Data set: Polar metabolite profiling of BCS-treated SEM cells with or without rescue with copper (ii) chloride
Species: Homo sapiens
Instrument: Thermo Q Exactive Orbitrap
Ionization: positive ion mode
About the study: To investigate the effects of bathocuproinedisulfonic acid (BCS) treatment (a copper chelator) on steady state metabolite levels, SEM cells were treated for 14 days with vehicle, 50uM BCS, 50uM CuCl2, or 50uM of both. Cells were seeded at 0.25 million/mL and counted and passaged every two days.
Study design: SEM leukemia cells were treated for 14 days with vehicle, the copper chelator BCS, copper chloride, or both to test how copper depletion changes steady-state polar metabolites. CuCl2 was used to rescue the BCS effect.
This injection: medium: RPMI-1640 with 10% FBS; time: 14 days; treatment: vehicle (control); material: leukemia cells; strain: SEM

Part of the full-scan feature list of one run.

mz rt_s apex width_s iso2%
239.066 426 1.6e5 12 -
188.055 426 1.5e5 6 -
454.054 426 1.5e5 7 -
293.097 426 1.4e5 6 -
181.049 426 1.4e5 7 -
304.102 426 1.4e5 7 -
302.086 426 1.4e5 29 -
246.097 426 1.4e5 15 -
176.037 426 1.4e5 6 -
619.074 426 1.4e5 6 -
273.108 426 1.3e5 10 -
391.086 426 1.3e5 7 -
165.066 426 1.3e5 16 -
450.123 426 1.3e5 6 -
373.122 426 1.3e5 7 -
301.102 426 1.3e5 6 -
274.092 426 1.2e5 9 -
227.055 426 1.2e5 10 -
181.061 426 1.2e5 9 -
272.076 426 1.2e5 9 -
279.097 426 1.2e5 6 -
347.107 426 1.2e5 7 -
188.092 426 1.1e5 13 -
292.102 426 1.1e5 6 -
85.028 426 1.1e5 18 -
456.022 426 1.0e5 7 -
313.102 426 1.0e5 6 -
315.118 426 1.0e5 6 -
170.081 426 1.0e5 15 -
299.074 426 9.4e4 7 -
285.071 426 9.2e4 6 -
197.056 426 9.2e4 21 -
183.076 427 5.8e5 12 -
260.076 427 5.1e5 12 -
158.045 427 4.0e5 10 -
217.118 427 3.6e5 12 -
190.071 427 3.6e5 10 -
113.023 427 3.2e5 10 -
200.055 427 2.9e5 10 -
242.066 427 2.8e5 13 -
205.118 427 2.7e5 15 -
207.062 427 2.4e5 7 -
121.040 427 2.4e5 10 -
361.075 427 2.2e5 9 -
240.050 427 2.2e5 7 -
169.061 427 2.1e5 10 -
164.092 427 1.9e5 12 -
278.086 427 1.8e5 10 -
160.060 427 1.2e5 18 -
238.091 427 1.1e5 22 -
261.060 427 1.0e5 9 -
253.082 427 1.0e5 10 -
255.050 427 9.6e4 9 -
114.055 427 9.2e4 21 -
127.050 429 7.4e5 10 -
123.097 429 6.1e5 10 -
559.995 429 3.2e5 10 -
325.063 429 3.1e5 10 -
155.045 429 1.8e5 28 -
187.060 429 1.6e5 12 -
561.992 429 1.4e5 13 -
175.071 429 1.4e5 12 -
76.088 429 1.1e5 7 -
174.112 429 1.1e5 43 -
242.077 429 9.6e4 13 -
357.080 429 8.6e4 18 -
155.010 430 6.8e5 9 -
225.039 430 4.3e5 12 -
270.073 430 2.5e5 6 -
170.045 430 2.2e5 16 -
358.112 430 1.7e5 7 -
260.112 430 1.6e5 9 -
206.139 430 1.3e5 7 -
166.050 430 1.1e5 19 -
188.128 430 1.1e5 84 -
176.992 430 1.1e5 6 -
462.361 430 7.7e4 21 -
161.056 431 5.0e5 12 -
160.133 431 3.7e5 12 -
176.092 431 3.5e5 10 -
170.117 431 1.8e5 21 -
212.164 431 1.3e5 15 -
120.056 431 1.3e5 43 -
95.060 431 1.1e5 80 -
461.206 431 1.1e5 37 -
254.084 431 7.8e4 25 -
377.165 433 1.8e5 55 -
276.119 433 1.0e5 10 -
311.179 433 9.2e4 53 -
276.195 433 7.9e4 10 -
381.169 433 7.1e4 28 -
116.064 434 4.5e5 18 -
329.047 434 2.6e5 12 -
422.128 434 1.3e5 16 -
234.149 434 1.2e5 64 -
168.123 434 9.7e4 133 -
156.102 436 4.4e5 15 -
324.091 436 3.5e5 10 -
173.092 436 3.3e5 18 -
83.060 436 2.6e5 266 -
289.055 436 1.8e5 12 -
247.087 436 1.5e5 18 -
506.256 436 1.4e5 65 -
219.019 436 9.4e4 9 -
457.303 436 8.8e4 13 -
210.100 436 8.6e4 55 -
329.153 436 7.5e4 15 -
213.094 436 6.8e4 15 -
74.072 436 6.3e4 9 -
280.162 436 6.3e4 25 -
267.084 436 5.9e4 9 -
215.139 437 1.6e5 92 -
244.094 437 1.4e5 10 -
359.253 437 1.4e5 15 -
448.231 437 1.1e5 38 -
139.075 437 1.0e5 50 -
151.112 437 9.9e4 50 -
279.093 437 8.7e4 15 -
401.986 437 8.1e4 12 -
412.388 437 7.7e4 16 -
272.185 437 7.4e4 16 -
288.203 437 6.0e4 7 -
136.112 439 3.5e5 274 -
294.054 439 3.4e5 268 -
157.097 439 3.3e5 16 -
612.995 439 2.8e5 15 -
501.389 439 1.9e5 16 -
378.138 439 1.6e5 13 -
506.346 439 1.4e5 15 -
428.383 439 1.4e5 22 -
115.465 439 1.3e5 15 -
142.097 439 1.3e5 39 -
333.171 439 1.1e5 10 -
522.251 439 9.8e4 42 -
354.201 439 9.8e4 19 -
163.111 439 8.3e4 9 -
116.077 440 6.9e5 12 -
327.157 440 4.6e5 15 -
231.134 440 3.2e5 10 -
121.088 440 2.8e5 13 -
778.510 440 2.4e5 19 -
123.100 440 2.1e5 99 -
372.138 440 1.6e5 10 -
79.021 440 1.5e5 151 -
116.680 440 1.4e5 13 -
237.148 440 1.4e5 12 -
211.169 440 1.3e5 70 -
498.280 440 1.0e5 15 -
87.104 440 9.7e4 39 -
233.174 440 8.8e4 46 -
327.077 440 8.5e4 9 -
181.122 440 8.3e4 21 -
253.154 440 8.1e4 13 -
428.020 440 8.0e4 52 -
178.986 440 7.5e4 12 -
169.133 440 7.5e4 40 -
252.997 440 7.0e4 12 -
153.127 440 6.7e4 10 -
172.170 440 6.6e4 7 -
172.152 442 2.1e5 136 -
328.109 442 1.4e5 53 -
89.060 442 1.3e5 152 -
425.173 442 7.5e4 9 -
158.092 443 2.0e5 15 -
445.176 443 1.1e5 34 -
150.998 443 1.0e5 15 -
814.927 443 9.5e4 25 -
143.106 443 7.3e4 9 -
274.274 443 7.1e4 25 -
156.991 443 6.7e4 42 -
263.076 445 2.7e5 21 -
147.092 445 1.9e5 102 -
152.128 445 1.1e5 140 -
196.097 445 9.6e4 15 -
282.115 445 8.4e4 12 -
252.106 445 8.1e4 48 -
276.090 445 7.3e4 9 -
271.095 445 6.7e4 34 -
537.166 445 6.4e4 10 -
200.055 446 3.7e5 15 -
389.118 446 1.9e5 10 -
217.107 446 7.5e4 30 -
352.320 446 7.4e4 56 -
216.086 446 6.4e4 13 -
185.117 446 6.2e4 13 -
285.058 446 6.1e4 6 -
354.983 448 8.2e4 16 -
236.149 448 7.8e4 19 -
649.086 448 7.5e4 9 -
278.076 449 4.1e5 18 -
113.035 449 2.0e5 18 -
164.067 449 1.4e5 48 -
286.248 449 8.9e4 33 -
198.112 449 8.1e4 27 -
103.955 449 7.6e4 36 -
257.149 449 7.3e4 18 -
291.082 449 7.2e4 15 -
245.194 449 6.8e4 24 -
164.092 449 6.2e4 21 -
231.189 451 2.4e5 16 -
